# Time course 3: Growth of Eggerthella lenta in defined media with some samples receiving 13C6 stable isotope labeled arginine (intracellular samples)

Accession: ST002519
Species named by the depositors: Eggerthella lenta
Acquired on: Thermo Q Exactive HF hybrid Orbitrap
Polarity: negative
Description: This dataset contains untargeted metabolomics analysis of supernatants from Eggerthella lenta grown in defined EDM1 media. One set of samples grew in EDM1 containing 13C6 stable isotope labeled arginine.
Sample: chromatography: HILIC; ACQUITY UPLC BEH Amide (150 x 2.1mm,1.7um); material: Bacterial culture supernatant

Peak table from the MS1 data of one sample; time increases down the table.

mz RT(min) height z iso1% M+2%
188.8948 1.21 3.3e4 - - -
335.8622 1.21 2.3e4 - - -
95.0252 1.21 2.2e4 - - -
125.9001 1.21 2.2e4 - - -
138.9069 1.21 2.2e4 - - -
62.9854 1.21 1.8e4 - - -
92.9200 1.21 1.6e4 - - -
343.8203 1.21 1.4e4 - - -
187.9078 1.21 1.4e4 - - -
344.8652 1.21 1.2e4 - - -
130.0591 1.21 1.0e4 - - -
190.9776 1.22 6.7e4 - - -
293.1761 1.22 5.5e4 - - -
146.9706 1.22 5.3e4 - - -
212.1309 1.22 4.9e4 - - -
182.8966 1.22 4.5e4 - - -
403.8319 1.22 4.1e4 - - -
60.4761 1.22 3.8e4 - - -
205.9234 1.22 3.7e4 - - -
190.9388 1.22 3.6e4 - - -
190.9378 1.22 3.6e4 - - -
118.9269 1.22 3.5e4 - - -
192.9329 1.22 3.4e4 - - -
383.8481 1.22 2.7e4 - - -
379.8659 1.22 2.5e4 - - -
146.9439 1.22 2.3e4 - - -
146.9455 1.22 2.2e4 - - -
89.9411 1.22 2.1e4 - - -
178.9161 1.22 1.7e4 - - -
216.9348 1.22 1.4e4 - - -
291.1606 1.22 1.3e4 - - -
74.0248 1.22 1.1e4 - - -
405.8317 1.22 1.1e4 - - -
274.8592 1.22 1.1e4 - - -
119.9470 1.22 1.1e4 - - -
336.8776 1.22 1.1e4 - - -
161.9336 1.22 1.1e4 - - -
102.9679 1.22 1.1e4 - - -
165.9093 1.22 1.1e4 - - -
303.8618 1.22 9.5e3 - - -
224.9024 1.22 8.5e3 - - -
165.9293 1.23 1.9e4 - - -
421.7976 1.23 1.4e4 - - -
218.9636 1.23 1.1e4 - - -
165.0226 1.25 8.3e4 - - -
357.8265 1.25 2.0e4 - - -
238.9159 1.25 1.5e4 - - -
171.0664 1.26 7.3e4 - - -
190.8792 1.26 6.6e4 - - -
321.8724 1.26 5.1e4 - - -
212.0168 1.26 4.9e4 - - -
190.9188 1.26 3.5e4 - - -
214.8208 1.26 3.4e4 - - -
194.9056 1.26 3.2e4 - - -
264.9476 1.26 3.1e4 - - -
211.0978 1.26 2.1e4 - - -
94.9808 1.26 2.1e4 - - -
235.9087 1.26 2.0e4 - - -
212.9162 1.26 1.9e4 - - -
165.0751 1.26 1.8e4 - - -
323.8730 1.26 1.8e4 - - -
184.9150 1.26 1.5e4 - - -
385.8464 1.26 1.5e4 - - -
155.0464 1.26 1.2e4 - - -
308.8643 1.26 1.1e4 - - -
230.9408 1.26 1.1e4 - - -
168.9896 1.26 1.0e4 - - -
348.8706 1.26 9.7e3 - - -
186.8882 1.26 8.7e3 - - -
230.9669 1.27 6.2e4 - - -
212.0212 1.27 4.4e4 - - -
200.1295 1.27 2.8e4 - - -
146.9724 1.27 2.7e4 - - -
65.0145 1.27 1.7e4 - - -
125.0356 1.27 1.1e4 - - -
229.9731 1.27 1.0e4 - - -
63.9624 1.27 9.3e3 - - -
312.1725 1.29 1.4e4 - - -
181.0143 1.30 2.8e4 - - -
118.9269 1.30 1.8e4 - - -
297.1532 1.31 4.5e4 - - -
231.9452 1.31 1.9e4 - - -
142.9290 1.31 1.7e4 - - -
117.9191 1.31 1.6e4 - - -
270.9430 1.31 1.3e4 - - -
119.9075 1.31 1.0e4 - - -
118.0047 1.31 1.0e4 - - -
439.8078 1.31 9.8e3 - - -
116.9311 1.31 9.3e3 - - -
102.9022 1.31 7.1e3 - - -
315.8336 1.32 3.9e4 - - -
163.8976 1.32 2.9e4 - - -
354.0319 1.32 1.6e4 - - -
171.9318 1.32 1.6e4 - - -
189.9459 1.32 1.0e4 - - -
232.8589 1.32 1.0e4 - - -
345.8202 1.33 1.1e4 - - -
224.8273 1.33 1.0e4 - - -
357.8807 1.33 9.8e3 - - -
269.9067 1.33 9.3e3 - - -
108.0455 1.33 9.1e3 - - -
220.8733 1.33 9.0e3 - - -
121.0043 1.33 7.0e3 - - -
372.8088 1.33 6.9e3 - - -
225.8975 1.37 6.3e4 - - -
227.0714 1.37 4.8e4 - - -
221.8426 1.37 3.3e4 - - -
269.8453 1.37 1.4e4 - - -
378.8112 1.37 1.3e4 - - -
248.8874 1.37 1.1e4 - - -
186.0772 1.37 9.7e3 - - -
162.0561 1.37 7.5e3 - - -
265.8512 1.38 7.4e4 - - -
219.8456 1.38 5.3e4 - - -
229.8744 1.38 3.7e4 - - -
263.8898 1.38 2.0e4 - - -
177.9032 1.38 1.3e4 - - -
127.8703 1.38 1.3e4 - - -
155.0463 1.38 1.3e4 - - -
143.0543 1.38 1.2e4 - - -
466.7955 1.38 9.2e3 - - -
116.0583 1.38 8.6e3 - - -
91.0074 1.39 2.0e4 - - -
277.8769 1.39 1.7e4 - - -
264.8888 1.39 1.0e4 - - -
494.7903 1.39 1.0e4 - - -
91.9213 1.39 8.1e3 - - -
267.8482 1.41 4.6e4 - - -
217.8656 1.41 3.7e4 - - -
231.8648 1.41 3.2e4 - - -
155.8971 1.41 2.2e4 - - -
227.8947 1.41 2.1e4 - - -
231.9183 1.41 2.0e4 - - -
330.8076 1.41 1.5e4 - - -
165.0014 1.41 1.2e4 - - -
230.9408 1.41 9.1e3 - - -
256.8225 1.41 8.7e3 - - -
215.0101 1.41 8.1e3 - - -
275.8800 1.42 4.2e4 - - -
102.9336 1.42 2.4e4 - - -
143.9521 1.42 2.1e4 - - -
292.8702 1.42 1.8e4 - - -
321.9038 1.42 1.6e4 - - -
189.9404 1.42 1.5e4 - - -
192.8904 1.42 1.4e4 - - -
256.8936 1.42 1.3e4 - - -
128.0379 1.42 1.0e4 - - -
212.0907 1.42 9.5e3 - - -
388.8763 1.42 9.1e3 - - -
171.0777 1.42 9.1e3 - - -
165.9294 1.42 8.7e3 - - -
355.8211 1.42 7.1e3 - - -
207.0513 1.43 1.6e4 - - -
135.9710 1.43 8.6e3 - - -
189.8891 1.43 8.2e3 - - -
327.8595 1.45 1.2e4 - - -
215.8686 1.46 6.4e4 - - -
137.0245 1.46 3.2e4 - - -
100.9461 1.46 2.0e4 - - -
231.9448 1.46 1.8e4 - - -
100.9047 1.46 1.5e4 - - -
276.0178 1.46 1.3e4 - - -
344.8651 1.46 1.2e4 - - -
103.9493 1.46 1.2e4 - - -
249.9424 1.46 1.1e4 - - -
342.8363 1.46 1.1e4 - - -
112.0041 1.46 8.7e3 - - -
90.9883 1.47 4.8e4 - - -
61.9976 1.47 3.8e4 - - -
112.9993 1.47 3.1e4 - - -
212.1341 1.47 2.9e4 - - -
326.8303 1.47 2.5e4 - - -
212.0865 1.47 1.8e4 - - -
192.9109 1.47 1.4e4 - - -
78.9860 1.47 1.3e4 - - -
209.8340 1.47 1.3e4 - - -
223.9005 1.48 1.3e4 - - -
328.8293 1.48 1.1e4 - - -
326.9035 1.48 7.6e3 - - -
269.8452 1.49 1.2e4 - - -
236.9009 1.49 9.3e3 - - -
265.8774 1.50 5.8e4 - - -
214.9377 1.50 1.9e4 - - -
119.0252 1.50 1.2e4 - - -
125.9257 1.50 1.2e4 - - -
130.0591 1.50 1.1e4 - - -
190.9142 1.50 1.1e4 - - -
206.1552 1.50 1.0e4 - - -
201.9327 1.50 9.2e3 - - -
186.8642 1.50 8.1e3 - - -
235.8595 1.50 7.8e3 - - -
339.8386 1.52 6.1e4 - - -
153.9001 1.52 4.9e4 - - -
190.9754 1.52 4.0e4 - - -
131.0714 1.52 3.3e4 - - -
113.0075 1.52 2.6e4 - - -
205.8399 1.52 2.3e4 - - -
267.8746 1.52 2.2e4 - - -
467.8030 1.52 1.8e4 - - -
125.8732 1.52 1.6e4 - - -
417.8551 1.52 1.6e4 - - -
117.0425 1.52 1.2e4 - - -
142.8967 1.52 1.0e4 - - -
161.9137 1.52 8.5e3 - - -
98.9492 1.53 5.1e4 - - -
231.8702 1.53 2.6e4 - - -
326.0369 1.53 2.2e4 - - -
214.0813 1.53 1.5e4 - - -
271.9215 1.53 1.4e4 - - -
185.0821 1.53 1.2e4 - - -
83.0252 1.53 1.1e4 - - -
187.9468 1.53 1.0e4 - - -
177.9032 1.53 9.5e3 - - -
339.2003 1.53 8.6e3 - - -
63.9624 1.53 8.2e3 - - -
357.8456 1.53 7.4e3 - - -
353.8620 1.53 7.4e3 - - -
358.8464 1.54 1.2e4 - - -
145.0870 1.54 1.0e4 - - -
388.8766 1.54 9.6e3 - - -
112.9636 1.55 2.9e4 - - -
482.7900 1.55 2.4e4 - - -
238.8585 1.55 2.0e4 - - -
499.7806 1.55 1.1e4 - - -
117.0213 1.55 9.7e3 - - -
114.9899 1.55 9.2e3 - - -
200.0929 1.55 8.6e3 - - -
388.8420 1.56 3.0e4 - - -
493.8199 1.56 1.1e4 - - -
237.9306 1.58 2.2e4 - - -
347.8725 1.58 2.0e4 - - -
128.8781 1.58 1.7e4 - - -
240.8557 1.58 1.0e4 - - -
116.9055 1.58 8.5e3 - - -
82.9541 1.59 8.2e4 - - -
190.9384 1.59 2.6e4 - - -
113.0086 1.59 2.5e4 - - -
190.8587 1.59 2.0e4 - - -
212.0872 1.59 1.8e4 - - -
294.8968 1.59 1.2e4 - - -
143.0350 1.59 1.2e4 - - -
189.9061 1.59 1.0e4 - - -
235.9331 1.59 1.0e4 - - -
116.0124 1.59 9.0e3 - - -
128.0617 1.59 8.7e3 - - -
222.8301 1.59 8.4e3 - - -
195.8110 1.59 8.3e3 - - -
221.0819 1.60 6.3e4 - - -
286.0388 1.60 2.4e4 - - -
71.0139 1.60 2.1e4 - - -
156.0303 1.60 1.2e4 - - -
150.0020 1.60 9.9e3 - - -
274.8593 1.60 7.3e3 - - -
190.8816 1.62 4.1e4 - - -
332.0441 1.62 3.1e4 - - -
507.7981 1.62 8.2e3 - - -
126.0561 1.62 7.8e3 - - -
323.8730 1.62 6.8e3 - - -
199.8869 1.63 6.8e4 - - -
170.8709 1.63 4.3e4 - - -
167.9317 1.63 3.8e4 - - -
350.8683 1.63 2.7e4 - - -
217.8779 1.63 1.8e4 - - -
100.9610 1.63 1.6e4 - - -
187.9087 1.63 1.3e4 - - -
224.9025 1.63 8.7e3 - - -
235.9936 1.63 7.9e3 - - -
190.9774 1.64 4.4e4 - - -
146.9717 1.64 3.1e4 - - -
231.9985 1.64 3.0e4 - - -
214.9396 1.64 2.2e4 - - -
132.8969 1.64 1.3e4 - - -
345.8201 1.64 1.1e4 - - -
125.0356 1.64 7.9e3 - - -
488.7668 1.64 7.6e3 - - -
129.0194 1.65 6.4e4 - - -
232.8590 1.65 1.2e4 - - -
134.0143 1.65 9.4e3 - - -
115.0765 1.66 4.4e4 - - -
340.8362 1.66 4.3e4 - - -
387.8433 1.66 1.7e4 - - -
343.8205 1.66 1.2e4 - - -
145.8623 1.66 1.2e4 - - -
305.8610 1.66 1.1e4 - - -
185.0932 1.66 7.9e3 - - -
119.0170 1.66 7.0e3 - - -
190.9185 1.68 2.3e4 - - -
212.0161 1.68 2.1e4 - - -
219.9301 1.68 1.3e4 - - -
206.1551 1.68 8.1e3 - - -
216.9359 1.68 8.1e3 - - -
85.0296 1.68 7.1e3 - - -
115.0037 1.69 7.2e4 - - -
190.9750 1.69 3.5e4 - - -
231.9945 1.69 2.3e4 - - -
214.9359 1.69 1.8e4 - - -
190.9426 1.69 1.1e4 - - -
329.8097 1.69 7.9e3 - - -
119.9470 1.69 7.8e3 - - -
405.8322 1.70 1.0e4 - - -
189.9458 1.70 1.0e4 - - -
249.9424 1.70 9.8e3 - - -
462.8011 1.70 8.7e3 - - -
116.9052 1.70 7.7e3 - - -
108.0455 1.70 7.4e3 - - -
325.8624 1.71 2.9e4 - - -
390.8381 1.71 1.4e4 - - -
136.0404 1.71 1.2e4 - - -
300.9200 1.71 1.2e4 - - -
171.0663 1.71 9.6e3 - - -
223.9005 1.71 9.1e3 - - -
263.9198 1.73 1.9e4 - - -
189.8104 1.73 8.7e3 - - -
250.9203 1.73 8.4e3 - - -
348.8704 1.73 8.3e3 - - -
90.9875 1.74 4.9e4 - - -
61.9792 1.74 3.9e4 - - -
190.8790 1.74 3.7e4 - - -
172.8679 1.74 3.0e4 - - -
241.8321 1.74 1.3e4 - - -
294.8968 1.74 1.1e4 - - -
193.9108 1.74 1.0e4 - - -
128.0380 1.74 9.0e3 - - -
216.8181 1.74 6.8e3 - - -
335.8914 1.75 3.0e4 - - -
128.0089 1.75 1.0e4 - - -
195.8110 1.75 8.3e3 - - -
113.0087 1.76 2.3e4 - - -
367.8584 1.76 2.0e4 - - -
384.8465 1.76 1.8e4 - - -
260.9163 1.76 1.2e4 - - -
158.8468 1.76 1.2e4 - - -
234.9345 1.76 1.2e4 - - -
187.9099 1.76 1.1e4 - - -
165.9293 1.76 1.1e4 - - -
147.9268 1.76 1.1e4 - - -
187.9470 1.76 9.6e3 - - -
143.9390 1.76 9.4e3 - - -
124.9840 1.76 8.7e3 - - -
139.8728 1.76 7.9e3 - - -
185.8658 1.78 6.9e4 - - -
190.8818 1.78 4.1e4 - - -
93.0459 1.78 3.9e4 - - -
190.9386 1.78 2.2e4 - - -
207.0665 1.78 2.0e4 - - -
185.0278 1.78 1.9e4 - - -
195.8947 1.78 1.6e4 - - -
241.9702 1.78 1.5e4 - - -
146.9457 1.78 1.4e4 - - -
297.8274 1.78 1.3e4 - - -
372.8398 1.78 1.3e4 - - -
178.0511 1.78 1.3e4 - - -
201.9326 1.78 9.8e3 - - -
62.9854 1.78 8.9e3 - - -
229.9162 1.78 7.7e3 - - -
126.8810 1.79 2.7e4 - - -
146.9450 1.79 1.9e4 - - -
241.8283 1.79 1.4e4 - - -
143.0544 1.79 1.2e4 - - -
158.0460 1.79 1.1e4 - - -
224.9025 1.79 1.1e4 - - -
118.0047 1.79 1.0e4 - - -
224.9155 1.79 9.7e3 - - -
114.9899 1.79 8.7e3 - - -
177.9032 1.79 8.6e3 - - -
236.9009 1.79 8.4e3 - - -
103.0402 1.80 2.1e4 - - -
214.8197 1.80 1.2e4 - - -
328.8288 1.80 7.3e3 - - -
197.9633 1.81 2.3e4 - - -
376.8128 1.82 2.5e4 - - -
190.9192 1.82 2.2e4 - - -
180.9235 1.84 1.3e4 - - -
187.9370 1.84 1.0e4 - - -
125.0357 1.84 8.5e3 - - -
187.8935 1.85 1.5e4 - - -
193.9269 1.85 1.3e4 - - -
308.7829 1.86 7.6e4 - - -
263.7784 1.86 7.6e4 - - -
197.8685 1.86 6.9e4 - - -
113.8939 1.86 6.8e4 - - -
154.9237 1.86 6.8e4 - - -
244.7905 1.86 6.7e4 - - -
225.8223 1.86 6.7e4 - - -
221.8006 1.86 6.6e4 - - -
199.8665 1.86 6.6e4 - - -
312.7781 1.86 6.5e4 - - -
176.9231 1.86 6.2e4 - - -
164.9367 1.86 5.7e4 - - -
233.8274 1.86 5.7e4 - - -
153.8785 1.86 5.6e4 - - -
298.8559 1.86 5.3e4 - - -
526.4597 1.86 5.3e4 - - -
191.8353 1.86 5.3e4 - - -
225.7961 1.86 5.2e4 - - -
223.8245 1.86 5.0e4 - - -
140.9129 1.86 4.7e4 - - -
213.7902 1.86 4.5e4 - - -
89.9411 1.86 4.5e4 - - -
357.6818 1.86 4.4e4 - - -
